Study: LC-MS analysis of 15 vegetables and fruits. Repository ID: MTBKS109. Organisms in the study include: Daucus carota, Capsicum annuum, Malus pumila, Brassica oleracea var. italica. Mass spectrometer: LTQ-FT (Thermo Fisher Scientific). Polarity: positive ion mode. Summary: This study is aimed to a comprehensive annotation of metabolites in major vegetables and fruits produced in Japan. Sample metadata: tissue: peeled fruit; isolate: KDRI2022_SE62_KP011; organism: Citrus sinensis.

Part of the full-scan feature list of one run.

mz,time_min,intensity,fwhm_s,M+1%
613.692,102.21,4.2e4,137,-
1253.142,102.21,2.4e4,47,-
338.339,102.21,1.7e4,23,-
951.844,102.26,1.2e5,152,-
1286.172,102.30,4.9e4,41,-
967.411,102.30,4.1e4,47,-
338.343,102.30,1.9e4,52,-
466.263,102.35,1.6e4,35,-
952.845,102.42,8.7e4,159,-
651.624,102.42,3.8e4,21,-
670.713,102.47,2.3e4,35,-
656.567,102.47,2.1e4,32,-
675.749,102.55,1.0e5,76,-
519.139,102.55,6.6e4,17,-
612.645,102.55,5.9e4,101,-
615.790,102.55,3.6e4,164,-
484.400,102.55,3.0e4,80,-
352.321,102.62,1.0e5,20,-
638.592,102.62,8.9e4,16,-
326.305,102.62,5.8e4,16,-
694.643,102.62,2.3e4,33,-
677.022,102.70,1.0e5,91,-
747.090,102.70,6.3e4,215,-
1120.608,102.70,3.4e4,38,-
590.391,102.70,3.4e4,16,-
540.479,102.70,2.4e4,40,-
966.121,102.70,2.2e4,23,-
281.247,102.70,1.9e4,41,-
566.372,102.70,1.6e4,25,-
671.964,102.75,5.9e4,262,-
1288.174,102.75,3.9e4,50,-
940.866,102.75,3.9e4,47,-
391.284,102.75,2.0e4,60,-
747.857,102.75,1.8e4,27,-
749.428,102.75,1.7e4,33,-
965.814,102.80,2.0e4,36,-
343.265,102.80,1.7e4,26,-
565.372,102.85,5.6e4,104,-
847.064,102.91,3.5e4,196,-
695.648,102.91,1.9e4,30,-
625.557,102.97,1.0e5,14,-
1250.148,102.97,9.8e4,89,-
267.268,102.97,5.9e4,97,-
748.644,102.97,5.3e4,93,-
670.579,102.97,4.1e4,15,-
959.687,102.97,3.8e4,50,-
239.212,102.97,1.9e4,39,-
584.477,102.97,1.6e4,15,-
1252.153,103.04,7.2e4,64,-
962.245,103.04,4.5e4,33,-
596.581,103.10,2.3e4,68,-
427.374,103.10,2.2e4,20,-
566.380,103.10,2.0e4,54,-
650.626,103.14,6.2e4,95,60
1286.161,103.17,4.4e4,20,-
1264.157,103.17,2.3e4,22,-
599.411,103.21,1.1e5,14,46
1251.154,103.21,9.8e4,92,-
1287.177,103.21,5.7e4,111,-
1288.165,103.21,4.2e4,13,-
664.459,103.21,2.8e4,70,-
496.423,103.25,3.9e4,14,-
562.073,103.25,2.6e4,19,-
561.200,103.25,2.0e4,23,-
428.336,103.30,1.7e4,31,-
672.803,103.30,1.3e4,10,-
963.864,103.33,3.7e4,9,-
452.393,103.33,3.0e4,17,-
614.308,103.45,5.5e4,11,-
466.412,103.45,2.8e4,33,-
464.283,103.45,2.2e4,93,-
436.400,103.45,2.1e4,15,-
457.350,103.49,2.8e4,37,-
749.419,103.52,1.5e4,11,-
422.383,103.56,3.7e4,15,-
482.294,103.56,3.0e4,47,-
556.334,103.56,2.6e4,34,-
412.255,103.56,2.3e4,49,-
478.296,103.59,2.2e4,39,-
538.320,103.59,2.1e4,91,-
510.296,103.59,1.7e4,15,-
502.284,103.59,1.5e4,28,-
498.293,103.63,3.1e4,64,-
408.260,103.63,2.1e4,45,-
871.174,103.67,4.1e4,17,84
880.280,103.67,3.2e4,13,-
562.953,103.67,2.5e4,20,-
846.059,103.67,2.3e4,19,-
494.293,103.67,2.3e4,36,-
612.646,103.71,6.0e4,110,-
967.409,103.71,4.0e4,20,-
452.286,103.71,2.4e4,70,-
560.324,103.77,3.0e4,49,-
526.321,103.77,2.8e4,61,-
748.644,103.83,5.4e4,83,-
674.484,103.83,4.0e4,72,-
1120.616,103.83,2.7e4,44,-
424.254,103.83,2.4e4,87,-
271.188,103.92,4.4e4,86,-
480.283,103.92,2.6e4,63,-
839.171,103.98,3.1e4,25,-
616.358,103.98,2.2e4,36,-
708.513,104.03,1.0e5,58,48
468.283,104.03,2.9e4,46,-
751.772,104.06,3.2e4,74,-
522.306,104.06,2.0e4,52,-
747.089,104.12,5.8e4,85,-
524.305,104.12,3.1e4,41,-
468.280,104.12,3.0e4,62,-
847.065,104.12,3.0e4,42,-
580.328,104.12,1.5e4,27,-
764.511,104.18,2.5e4,20,-
1124.116,104.18,2.5e4,32,-
434.270,104.18,2.0e4,35,-
540.298,104.18,2.0e4,38,-
598.338,104.18,1.9e4,55,-
733.506,104.25,5.7e4,58,43
476.287,104.25,1.5e4,29,-
510.295,104.30,2.2e4,47,-
598.346,104.30,1.8e4,72,-
428.247,104.30,1.7e4,20,-
408.368,104.30,1.7e4,32,-
256.263,104.40,5.8e4,21,-
297.290,104.40,5.2e4,21,-
528.300,104.40,2.1e4,43,-
438.268,104.40,1.6e4,86,-
462.272,104.40,1.5e4,47,-
798.611,104.46,3.8e4,33,-
747.516,104.46,2.7e4,59,-
670.706,104.46,2.3e4,47,-
562.956,104.46,2.3e4,30,-
610.566,104.52,4.0e4,80,-
542.315,104.52,3.1e4,71,-
846.069,104.52,2.7e4,30,-
392.228,104.52,2.0e4,39,-
677.024,104.60,9.0e4,31,-
959.681,104.60,4.1e4,69,-
496.279,104.60,2.2e4,47,-
198.185,104.60,1.6e4,27,-
366.215,104.60,1.4e4,33,-
540.303,104.64,2.4e4,20,-
448.288,104.64,1.3e4,34,-
450.274,104.71,2.0e4,59,-
568.334,104.71,1.8e4,30,-
524.311,104.75,2.6e4,74,-
394.243,104.75,2.0e4,18,-
470.264,104.75,1.9e4,19,-
614.264,104.80,4.4e4,27,-
558.314,104.80,2.5e4,34,-
328.284,104.80,2.0e4,43,-
253.086,104.80,1.9e4,25,-
282.279,104.85,7.6e4,20,-
410.239,104.85,2.6e4,56,-
562.949,104.85,2.1e4,36,-
594.564,104.90,7.6e4,13,-
644.591,104.90,5.8e4,45,-
964.825,104.90,4.8e4,19,-
494.297,104.90,2.7e4,54,-
466.268,104.90,2.4e4,47,-
845.080,104.90,2.0e4,33,-
847.069,105.61,1.1e3,56,-
846.071,105.72,1.0e3,52,-
749.430,105.80,6.8e2,17,-
615.790,105.95,1.4e3,68,-
562.951,106.05,1.1e3,33,-
613.693,106.12,1.5e3,26,-
751.775,106.16,1.2e3,35,-
967.412,106.21,1.4e3,20,-
846.070,106.21,1.1e3,33,-
843.101,106.31,2.2e3,38,-
967.425,106.69,1.4e3,36,-
747.869,106.69,6.2e2,17,-
